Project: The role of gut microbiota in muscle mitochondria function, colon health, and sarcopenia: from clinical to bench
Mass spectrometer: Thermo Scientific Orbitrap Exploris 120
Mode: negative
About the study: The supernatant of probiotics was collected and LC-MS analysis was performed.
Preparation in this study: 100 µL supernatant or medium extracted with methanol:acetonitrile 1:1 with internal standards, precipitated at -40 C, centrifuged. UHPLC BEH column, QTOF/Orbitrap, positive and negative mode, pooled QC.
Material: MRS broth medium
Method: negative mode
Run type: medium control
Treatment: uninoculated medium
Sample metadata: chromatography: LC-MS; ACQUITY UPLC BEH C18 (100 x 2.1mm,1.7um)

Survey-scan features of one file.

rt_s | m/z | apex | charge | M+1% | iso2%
205 | 609.1 | 7.9e6 | - | - | -
205 | 691.1 | 6.9e6 | - | - | -
205 | 281.1 | 2.5e6 | - | - | -
206 | 416.1 | 4.4e7 | 1 | 12 | -
206 | 334.0 | 3.6e7 | 1 | 10 | -
206 | 498.1 | 3.3e7 | 1 | 12 | -
206 | 580.1 | 2.3e7 | 1 | 17 | -
206 | 662.1 | 1.7e7 | 1 | 21 | -
206 | 252.0 | 1.3e7 | - | - | -
206 | 744.1 | 1.1e7 | 1 | 24 | -
206 | 826.1 | 4.8e6 | - | - | -
206 | 850.0 | 3.0e6 | 1 | 22 | -
206 | 768.0 | 2.9e6 | 1 | 18 | -
206 | 932.0 | 2.7e6 | - | - | -
206 | 686.0 | 2.6e6 | - | - | -
206 | 1014.0 | 2.3e6 | 1 | 18 | -
206 | 908.1 | 2.3e6 | - | - | -
207 | 141.0 | 3.0e8 | 1 | 4 | 1
207 | 387.0 | 1.4e8 | 1 | 11 | 3
207 | 305.0 | 1.3e8 | 1 | 10 | 2
207 | 469.0 | 9.6e7 | 1 | 13 | 3
207 | 551.0 | 6.7e7 | 1 | 16 | 4
207 | 223.0 | 4.5e7 | 1 | 7 | -
207 | 633.0 | 4.0e7 | 1 | 19 | 5
207 | 715.0 | 2.6e7 | 1 | 20 | 4
207 | 797.0 | 8.0e6 | 1 | 30 | -
207 | 739.0 | 6.8e6 | 1 | 18 | -
207 | 821.0 | 5.5e6 | 1 | 33 | -
207 | 575.0 | 5.4e6 | 1 | 14 | -
207 | 903.0 | 4.7e6 | 1 | 26 | -
207 | 879.0 | 4.6e6 | 1 | 37 | -
207 | 427.0 | 3.5e6 | - | - | -
207 | 493.0 | 3.3e6 | - | - | -
207 | 985.0 | 3.0e6 | 1 | 39 | -
207 | 961.0 | 2.7e6 | 1 | 41 | -
207 | 70.3 | 1.9e6 | - | - | -
207 | 657.0 | 6.8e6 | 1 | 18 | -
207 | 124.0 | 5.9e6 | - | - | -
207 | 509.0 | 4.5e6 | - | - | -
207 | 345.0 | 4.2e6 | 1 | 11 | -
207 | 229.1 | 3.1e6 | - | - | -
207 | 212.1 | 2.0e6 | - | - | -
207 | 411.0 | 1.9e6 | - | - | -
208 | 200.1 | 3.8e7 | 1 | 7 | -
208 | 446.1 | 1.3e7 | 1 | 12 | -
208 | 364.1 | 1.2e7 | 1 | 12 | -
208 | 528.1 | 1.1e7 | 1 | 16 | -
208 | 282.1 | 8.4e6 | 1 | 7 | -
208 | 610.1 | 6.9e6 | 1 | 19 | -
208 | 692.1 | 4.9e6 | 1 | 27 | -
208 | 774.1 | 3.2e6 | 1 | 16 | -
208 | 99.0 | 2.8e6 | - | - | -
209 | 259.1 | 1.1e7 | - | - | -
210 | 552.3 | 2.9e6 | - | - | -
211 | 165.0 | 6.1e7 | 1 | 6 | 1
211 | 118.1 | 2.5e7 | - | - | -
211 | 298.1 | 4.4e6 | - | - | -
211 | 305.1 | 3.5e6 | - | - | -
211 | 195.1 | 2.3e6 | - | - | -
211 | 258.2 | 4.7e6 | - | - | -
211 | 445.2 | 2.3e6 | 1 | 26 | -
211 | 374.2 | 2.1e6 | 1 | 14 | -
211 | 512.2 | 2.0e6 | 1 | 23 | -
212 | 225.1 | 2.6e6 | - | - | -
213 | 216.1 | 1.9e6 | - | - | -
213 | 525.2 | 2.1e6 | 1 | 25 | -
214 | 290.1 | 5.0e7 | 1 | 12 | 2
214 | 259.1 | 1.8e7 | 1 | 11 | -
214 | 351.1 | 2.7e6 | 1 | 21 | -
215 | 74.0 | 1.0e7 | - | - | -
215 | 131.0 | 2.7e6 | - | - | -
215 | 370.2 | 4.2e6 | 1 | 16 | -
215 | 317.1 | 3.5e6 | 1 | 10 | -
215 | 344.1 | 2.2e6 | 1 | 12 | -
215 | 542.3 | 2.1e6 | 1 | 27 | -
216 | 164.0 | 3.5e7 | - | - | -
216 | 245.1 | 1.5e7 | 1 | 20 | -
216 | 506.2 | 1.5e7 | 1 | 21 | 5
216 | 100.0 | 1.9e6 | - | - | -
217 | 341.1 | 6.0e6 | 1 | 12 | 8
217 | 401.1 | 1.9e6 | 1 | 16 | -
217 | 145.0 | 3.0e6 | - | - | -
218 | 202.1 | 3.4e6 | - | - | -
218 | 612.3 | 2.4e6 | 1 | 31 | -
219 | 161.0 | 1.2e7 | 1 | 6 | -
219 | 497.2 | 3.6e6 | 1 | 23 | 4
220 | 195.1 | 3.9e7 | 1 | 6 | 2
220 | 187.0 | 1.4e7 | 1 | 7 | 2
220 | 262.1 | 8.4e6 | 1 | 11 | -
220 | 258.2 | 4.0e6 | - | - | -
220 | 190.1 | 3.6e6 | 1 | 24 | -
220 | 453.2 | 3.6e6 | 1 | 21 | -
220 | 316.1 | 2.2e6 | 1 | 17 | -
220 | 125.0 | 2.1e6 | - | - | -
221 | 177.0 | 5.6e7 | 1 | 7 | -
221 | 245.1 | 3.7e7 | 1 | 10 | -
221 | 104.0 | 2.1e7 | 1 | 4 | 1
221 | 131.0 | 1.6e7 | 1 | 4 | 1
221 | 211.1 | 6.2e6 | 1 | 9 | 9
221 | 576.2 | 3.8e6 | 1 | 25 | 7
221 | 280.1 | 3.5e6 | 1 | 12 | -
221 | 103.0 | 2.6e6 | - | - | -
221 | 113.0 | 2.5e6 | - | - | -
221 | 548.1 | 2.4e6 | 1 | 28 | -
221 | 307.1 | 1.1e7 | 1 | 12 | -
221 | 154.1 | 6.2e6 | 1 | 7 | -
223 | 101.0 | 3.8e7 | 1 | 4 | -
223 | 244.2 | 2.1e6 | - | - | -
224 | 231.1 | 4.7e6 | - | - | -
226 | 117.0 | 7.5e7 | 1 | 4 | -
226 | 73.0 | 9.0e6 | - | - | -
226 | 588.1 | 2.6e6 | 1 | 22 | 4
226 | 99.0 | 2.0e6 | - | - | -
227 | 188.1 | 6.1e6 | 1 | 8 | -
227 | 103.0 | 3.0e6 | - | - | -
228 | 316.1 | 1.6e7 | 1 | 11 | -
228 | 242.1 | 8.5e6 | - | - | -
228 | 186.0 | 2.3e6 | 1 | 11 | -
228 | 421.2 | 2.0e6 | 1 | 17 | -
229 | 147.0 | 8.7e6 | - | - | -
229 | 179.1 | 9.3e6 | 1 | 6 | -
229 | 239.1 | 4.0e6 | 1 | 9 | -
229 | 284.1 | 2.8e6 | - | - | -
230 | 174.0 | 3.2e7 | 1 | 6 | 8
231 | 257.1 | 2.9e7 | 1 | 10 | -
231 | 214.0 | 1.2e7 | 1 | 5 | 7
231 | 407.2 | 3.9e6 | - | - | -
231 | 275.1 | 3.3e6 | - | - | -
231 | 280.1 | 2.4e6 | 1 | 11 | -
231 | 146.0 | 1.3e8 | - | - | -
231 | 261.1 | 7.9e6 | 1 | 9 | 4
231 | 128.0 | 7.7e6 | - | - | -
231 | 304.1 | 5.6e6 | 1 | 10 | -
231 | 227.1 | 5.3e6 | 1 | 10 | 13
231 | 527.2 | 4.8e6 | 1 | 27 | 4
231 | 102.1 | 3.8e6 | - | - | -
231 | 685.3 | 3.6e6 | 1 | 37 | -
231 | 315.1 | 3.0e6 | - | - | -
231 | 685.8 | 2.5e6 | 1 | 11 | -
231 | 266.1 | 2.2e6 | 1 | 10 | -
231 | 293.1 | 2.1e6 | - | - | -
231 | 231.1 | 2.0e6 | - | - | -
231 | 286.1 | 1.9e6 | - | - | -
232 | 243.1 | 3.1e7 | 1 | 4 | -
232 | 338.1 | 5.5e6 | 1 | 16 | -
232 | 244.1 | 3.1e6 | - | - | -
232 | 393.2 | 2.7e6 | 1 | 31 | -
232 | 288.1 | 2.1e6 | 1 | 21 | -
233 | 488.2 | 1.2e7 | 1 | 20 | 5
233 | 160.0 | 5.8e6 | - | - | -
233 | 265.1 | 2.6e6 | - | - | -
234 | 401.1 | 9.7e7 | 1 | 15 | 3
234 | 133.0 | 4.7e7 | 1 | 5 | 1
234 | 474.1 | 3.8e7 | 1 | 18 | 4
234 | 132.0 | 3.6e7 | - | - | -
234 | 341.1 | 1.4e7 | 1 | 13 | 2
234 | 115.0 | 4.6e6 | - | - | -
234 | 247.1 | 4.3e6 | - | - | -
234 | 384.1 | 2.0e6 | - | - | -
235 | 407.2 | 3.3e6 | 1 | 19 | -
236 | 233.1 | 3.7e6 | - | - | -
237 | 304.1 | 4.9e6 | 1 | 13 | -
237 | 163.0 | 3.0e6 | - | - | -
237 | 346.1 | 4.2e6 | - | - | -
237 | 393.2 | 3.8e6 | - | - | -
238 | 217.1 | 5.4e6 | - | - | -
238 | 256.1 | 4.1e6 | 1 | 29 | -
238 | 274.1 | 2.3e6 | 1 | 10 | -
239 | 190.0 | 5.7e6 | - | - | -
241 | 290.1 | 2.7e6 | 1 | 12 | -
241 | 323.0 | 5.9e6 | 1 | 9 | 2
241 | 361.1 | 2.1e6 | 1 | 13 | -
242 | 308.1 | 5.6e6 | 1 | 14 | 4
242 | 219.1 | 2.4e6 | 1 | 7 | -
244 | 203.1 | 1.1e7 | 1 | 7 | -
245 | 294.1 | 2.2e6 | - | - | -
246 | 290.1 | 2.8e6 | 1 | 10 | -
247 | 97.0 | 6.9e7 | 1 | 1 | 4
247 | 194.9 | 6.0e7 | 1 | 2 | 9
250 | 353.1 | 1.9e6 | - | - | -
251 | 322.0 | 3.1e6 | - | - | -
252 | 173.0 | 2.3e6 | - | - | -
253 | 216.1 | 2.2e6 | 1 | 11 | -
253 | 274.1 | 1.9e6 | - | - | -
253 | 362.1 | 5.2e6 | 1 | 11 | -
254 | 365.1 | 8.8e6 | 1 | 13 | 3
254 | 392.7 | 2.0e6 | - | - | -
255 | 276.1 | 2.1e6 | 1 | 11 | 10
256 | 262.1 | 3.5e6 | 1 | 10 | -
256 | 236.0 | 2.5e6 | 1 | 8 | -
256 | 260.0 | 2.3e6 | - | - | -
257 | 351.1 | 5.2e6 | 1 | 23 | -
257 | 319.1 | 4.1e6 | 1 | 12 | -
257 | 275.1 | 3.3e6 | - | - | -
258 | 191.0 | 8.6e6 | - | - | -
258 | 292.1 | 3.3e6 | 1 | 19 | -
259 | 205.0 | 1.3e7 | - | - | -
259 | 546.7 | 3.1e6 | 1 | 19 | -
261 | 173.0 | 2.6e7 | 1 | 7 | -
261 | 87.0 | 9.3e6 | - | - | -
261 | 129.0 | 6.6e6 | - | - | -
261 | 273.0 | 5.6e6 | 1 | 13 | -
261 | 169.0 | 3.5e6 | - | - | -
261 | 405.0 | 3.2e6 | 1 | 27 | -
262 | 191.0 | 1.2e9 | 1 | 7 | 1
262 | 111.0 | 1.1e8 | 1 | 5 | -
262 | 85.0 | 3.8e6 | - | - | -
262 | 131.0 | 2.3e6 | - | - | -
263 | 391.0 | 2.5e7 | 1 | 13 | -
263 | 390.0 | 5.9e6 | - | - | -
263 | 407.0 | 2.5e7 | 1 | 16 | 3
263 | 296.0 | 2.4e6 | - | - | -
264 | 297.0 | 8.0e6 | 1 | 7 | -
264 | 79.0 | 6.9e6 | - | - | -
265 | 97.0 | 3.4e7 | - | - | -
265 | 176.9 | 7.7e6 | - | - | -
265 | 194.9 | 5.8e6 | - | - | -
271 | 762.3 | 2.0e6 | 1 | 30 | -
272 | 391.0 | 1.9e7 | 1 | 14 | -
272 | 390.0 | 4.8e6 | - | - | -
273 | 191.0 | 3.4e8 | - | - | -
274 | 407.0 | 2.1e7 | 1 | 15 | 4
274 | 203.0 | 2.0e7 | 1 | 3 | -
274 | 233.0 | 3.8e6 | 1 | 9 | -
274 | 214.0 | 2.9e6 | - | - | -
274 | 203.5 | 2.8e6 | - | - | -
274 | 222.0 | 2.0e6 | - | - | -
274 | 200.0 | 2.0e6 | - | - | -
288 | 307.2 | 1.1e7 | 1 | 13 | -
289 | 173.1 | 3.6e7 | 1 | 6 | -
289 | 131.1 | 5.9e6 | - | - | -
289 | 619.3 | 2.0e6 | 1 | 27 | 7
293 | 145.1 | 4.2e7 | 1 | 7 | -
293 | 97.0 | 2.7e6 | 1 | 9 | -
295 | 191.0 | 7.3e7 | - | - | -
301 | 191.0 | 7.5e7 | - | - | -
309 | 295.0 | 2.6e6 | - | - | -
311 | 191.0 | 7.1e7 | - | - | -
315 | 295.0 | 3.5e6 | 1 | 9 | -
316 | 191.0 | 3.9e7 | - | - | -
